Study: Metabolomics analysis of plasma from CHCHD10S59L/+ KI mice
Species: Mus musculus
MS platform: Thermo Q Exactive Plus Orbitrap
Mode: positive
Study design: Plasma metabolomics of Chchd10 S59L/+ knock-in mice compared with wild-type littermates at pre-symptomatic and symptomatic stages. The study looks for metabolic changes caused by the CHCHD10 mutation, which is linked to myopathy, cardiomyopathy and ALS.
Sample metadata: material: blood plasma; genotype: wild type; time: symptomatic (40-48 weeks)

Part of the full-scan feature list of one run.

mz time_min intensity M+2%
124.087 0.59 5.2e5 -
112.076 0.86 5.8e5 -
255.066 1.05 1.1e6 -
265.098 1.06 1.6e6 -
133.053 1.06 1.4e6 -
235.093 1.06 1.3e6 -
335.023 1.06 9.1e5 5
144.983 1.06 5.2e5 -
247.087 1.06 1.0e6 -
132.045 1.06 5.2e5 -
134.060 1.07 3.0e6 -
264.054 1.07 7.7e5 6
110.061 1.09 8.0e5 -
287.176 1.12 6.7e5 -
628.197 1.13 6.9e5 40
371.102 1.13 1.4e6 15
682.366 1.13 7.2e5 9
654.334 1.13 3.1e6 8
389.197 1.13 9.5e5 -
223.064 1.13 7.0e5 -
637.307 1.14 1.9e6 9
383.332 1.15 1.7e6 -
380.338 1.15 9.6e5 -
367.337 1.15 8.9e5 -
544.318 1.15 8.6e5 -
460.295 1.15 8.5e5 -
281.248 1.16 1.0e6 -
429.374 1.16 1.0e6 -
447.349 1.16 7.1e5 -
465.359 1.16 6.6e5 -
414.232 1.16 5.8e5 -
223.170 1.16 3.0e6 -
299.259 1.16 9.4e5 -
755.369 1.16 7.6e5 -
205.159 1.16 5.5e5 -
411.229 1.17 6.2e5 -
147.081 1.17 1.4e6 -
357.171 1.17 1.3e6 -
410.245 1.17 9.8e5 -
351.181 1.17 7.9e5 -
